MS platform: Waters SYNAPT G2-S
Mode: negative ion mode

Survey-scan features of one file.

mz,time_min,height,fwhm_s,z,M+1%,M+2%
375.878,0.30,4.0e2,24,-,-,-
154.062,0.70,1.2e3,17,-,-,-
145.062,0.70,8.1e2,29,-,-,-
119.035,0.76,1.4e3,12,-,-,-
341.108,0.76,1.2e3,24,-,-,-
289.068,0.76,9.0e2,17,-,-,-
115.004,0.85,1.2e3,17,-,-,-
218.012,0.85,1.1e3,13,-,-,-
127.051,0.85,1.0e3,17,-,-,-
115.040,0.85,9.5e2,29,-,-,-
394.134,0.91,1.3e3,20,-,-,-
461.849,0.98,1.4e3,12,-,-,-
253.918,0.98,1.2e3,12,-,-,-
151.887,0.98,9.2e2,15,-,-,-
152.895,0.98,7.1e2,12,-,-,-
297.907,0.98,6.6e2,12,-,-,-
152.918,0.98,5.4e2,16,-,-,-
196.884,0.98,5.1e2,16,-,-,-
307.949,0.98,3.7e2,15,-,-,-
442.005,1.04,1.5e3,12,-,-,-
199.942,1.04,1.4e3,20,-,-,-
151.026,1.04,1.4e3,20,-,-,-
347.945,1.04,1.4e3,16,-,-,-
213.001,1.04,9.6e2,20,-,-,-
289.935,1.04,6.5e2,25,-,-,-
245.947,1.04,3.9e2,20,-,-,-
148.040,1.10,1.5e3,20,-,-,-
343.028,1.10,1.3e3,24,-,-,-
160.062,1.10,1.3e3,28,-,-,-
280.989,1.10,1.0e3,15,-,-,-
485.083,1.10,4.8e2,20,-,-,-
151.002,1.10,4.7e2,28,-,-,-
162.893,1.10,3.5e2,35,-,-,-
412.976,1.10,2.9e2,28,-,-,-
216.921,1.10,2.5e2,32,-,-,-
440.012,1.18,1.4e3,16,-,-,-
359.098,1.18,1.1e3,13,-,-,-
285.073,1.18,1.0e3,13,-,-,-
329.087,1.18,9.8e2,28,-,-,-
180.912,1.18,6.0e2,33,-,-,-
463.014,1.18,5.0e2,21,-,-,-
190.965,1.24,1.2e3,16,-,-,-
382.099,1.24,1.2e3,40,-,-,-
245.114,1.24,8.8e2,20,-,-,-
206.988,1.24,7.2e2,12,-,-,-
267.096,1.24,7.0e2,16,-,-,-
139.040,1.24,6.6e2,20,-,-,-
333.964,1.24,3.0e2,32,-,-,-
365.048,1.32,1.5e3,25,-,-,-
154.062,1.32,1.5e3,23,-,-,-
323.038,1.32,1.1e3,16,-,-,-
186.929,1.32,9.5e2,36,-,-,-
257.078,1.32,8.8e2,21,-,-,-
254.917,1.32,6.4e2,23,-,-,-
168.077,1.32,4.0e2,28,-,-,-
229.120,1.37,6.8e2,23,-,-,-
215.055,1.37,6.0e2,36,-,-,-
166.050,1.37,4.8e2,23,-,-,-
254.926,1.37,3.5e2,20,-,-,-
103.040,1.45,1.3e3,28,-,-,-
122.061,1.45,5.3e2,32,-,-,-
232.997,1.45,4.8e2,20,-,-,-
164.927,1.45,4.1e2,15,-,-,-
146.024,1.45,3.5e2,28,-,-,-
260.977,1.45,2.3e2,20,-,-,-
102.957,1.45,2.0e2,15,-,-,-
265.032,1.51,1.2e3,12,-,-,-
145.931,1.51,8.0e2,33,-,-,-
146.962,1.51,3.6e2,33,-,-,-
273.095,1.51,2.6e2,15,-,-,-
311.037,1.57,1.4e3,20,-,-,-
174.956,1.57,1.4e3,36,-,-,-
339.031,1.57,9.0e2,20,-,-,-
112.986,1.57,5.6e2,23,-,-,-
130.966,1.57,4.8e2,36,-,-,-
211.022,1.57,4.2e2,20,-,-,-
235.925,1.57,3.8e2,36,-,-,-
271.005,1.65,1.5e3,12,-,-,-
164.071,1.65,1.4e3,23,-,-,-
187.108,1.65,8.4e2,20,-,-,-
238.994,1.65,7.8e2,12,-,-,-
299.075,1.65,5.9e2,20,-,-,-
325.995,1.65,5.2e2,20,-,-,-
423.076,1.65,4.4e2,23,-,-,-
371.082,1.79,1.5e3,28,-,-,-
154.050,1.79,1.4e3,16,-,-,-
445.096,1.79,1.4e3,24,-,-,-
329.050,1.79,8.2e2,16,-,-,-
381.013,1.84,1.5e3,25,-,-,-
203.973,1.84,1.3e3,20,-,-,-
294.065,1.84,1.2e3,13,-,-,-
213.088,1.84,7.9e2,25,-,-,-
393.139,1.92,1.3e3,24,-,-,-
405.102,1.92,1.2e3,15,-,-,-
217.072,1.92,1.1e3,32,-,-,-
445.132,1.92,8.8e2,32,-,-,-
481.096,1.92,7.1e2,25,-,-,-
415.085,1.98,1.5e3,20,-,-,-
176.028,1.98,1.2e3,62,-,-,-
195.030,1.98,1.1e3,29,-,-,-
241.072,1.98,9.2e2,41,-,-,-
391.122,2.04,1.6e3,29,-,-,-
351.070,2.04,1.5e3,29,-,-,-
268.082,2.04,1.5e3,25,-,-,-
386.109,2.04,8.8e2,25,-,-,-
319.047,2.12,1.2e3,17,-,-,-
445.170,2.12,8.1e2,17,-,-,-
343.048,2.18,1.5e3,41,-,-,-
419.154,2.18,1.4e3,57,-,-,-
360.138,2.18,1.4e3,53,-,-,-
417.175,2.18,1.3e3,49,-,-,-
201.077,2.18,1.2e3,20,-,-,-
167.071,2.18,1.1e3,37,-,-,-
370.117,2.18,8.7e2,61,-,-,-
410.109,2.18,6.4e2,49,-,-,-
257.102,2.26,1.5e3,46,-,-,-
382.080,2.26,1.4e3,32,-,-,-
457.133,2.26,1.2e3,41,-,-,-
423.093,2.26,1.1e3,46,-,-,-
389.145,2.26,1.1e3,49,-,-,-
407.096,2.26,9.2e2,41,-,-,-
427.085,2.26,8.6e2,29,-,-,-
441.101,2.26,8.3e2,49,-,-,-
397.075,2.32,1.5e3,46,-,-,-
251.056,2.32,1.4e3,37,-,-,-
467.118,2.32,1.4e3,25,-,-,-
331.011,2.32,1.3e3,46,-,-,-
355.048,2.32,1.3e3,20,-,-,-
103.004,2.40,1.2e3,74,-,-,-
479.118,2.40,9.8e2,46,-,-,-
396.097,2.40,8.7e2,20,-,-,-
197.082,2.46,1.4e3,69,-,-,-
235.060,2.46,1.3e3,81,-,-,-
423.129,2.46,1.0e3,54,-,-,-
303.053,2.46,1.0e3,37,-,-,-
391.102,2.46,8.1e2,20,-,-,-
183.029,2.46,6.3e2,32,-,-,-
483.149,2.46,6.2e2,52,-,-,-
313.092,2.52,1.4e3,17,-,-,-
507.151,2.52,6.8e2,29,-,-,-
253.071,2.60,1.4e3,37,-,-,-
245.139,2.60,1.3e3,29,-,-,-
429.174,2.60,9.8e2,20,-,-,-
449.107,2.60,9.7e2,97,-,-,-
455.155,2.60,9.1e2,32,-,-,-
461.106,2.60,8.5e2,20,-,-,-
382.113,2.60,8.4e2,20,-,-,-
453.138,2.66,1.4e3,49,-,-,-
171.103,2.66,1.3e3,37,-,-,-
223.096,2.66,1.3e3,12,-,-,-
447.185,2.66,1.1e3,102,-,-,-
447.091,2.66,6.3e2,17,-,-,-
308.116,2.74,1.4e3,24,-,-,-
491.115,2.74,1.4e3,32,-,-,-
404.163,2.74,1.1e3,41,-,-,-
419.191,2.74,1.1e3,61,-,-,-
383.132,2.74,6.1e2,17,-,-,-
330.099,2.74,4.6e2,37,-,-,-
335.185,2.80,1.5e3,24,-,-,-
297.007,2.80,1.3e3,20,-,-,-
427.195,2.80,1.1e3,53,-,-,-
463.121,2.80,9.3e2,54,-,-,-
261.075,2.80,5.1e2,101,-,-,-
183.102,3.00,1.1e3,42,-,-,-
269.012,3.00,8.3e2,49,-,-,-
451.084,3.08,1.1e3,17,-,-,-
229.107,3.08,9.1e2,65,-,-,-
251.090,3.08,5.1e2,33,-,-,-
223.060,3.08,5.0e2,50,-,-,-
188.047,3.14,1.5e3,28,-,-,-
179.035,3.14,1.5e3,25,-,-,-
329.123,3.14,1.4e3,24,-,-,-
431.096,3.14,1.3e3,40,-,-,-
171.102,3.14,1.2e3,17,-,-,-
477.135,3.14,1.2e3,12,-,-,-
111.009,3.14,1.0e3,24,-,-,-
461.105,3.14,9.4e2,21,-,-,-
445.206,3.14,9.0e2,65,-,-,-
519.148,3.14,7.7e2,28,-,-,-
279.086,3.14,5.0e2,25,-,-,-
531.146,3.14,4.1e2,37,-,-,-
289.072,3.14,3.6e2,37,-,-,-
315.180,3.14,3.6e2,24,-,-,-
443.153,3.22,8.3e2,65,-,-,-
327.106,3.22,8.1e2,33,-,-,-
315.053,3.22,6.0e2,48,-,-,-
181.087,3.22,4.6e2,41,-,-,-
246.038,3.22,4.5e2,17,-,-,-
494.169,3.22,4.0e2,28,-,-,-
332.116,3.22,3.9e2,48,-,-,-
491.151,3.22,3.8e2,76,-,-,-
345.062,3.22,2.6e2,25,-,-,-
185.118,3.28,1.4e3,28,-,-,-
525.228,3.28,9.5e2,32,-,-,-
433.113,3.28,6.7e2,28,-,-,-
193.086,3.28,6.4e2,25,-,-,-
269.139,3.28,5.6e2,41,-,-,-
493.130,3.28,5.1e2,45,-,-,-
473.199,3.28,3.6e2,45,-,-,-
301.036,3.36,1.4e3,25,-,-,-
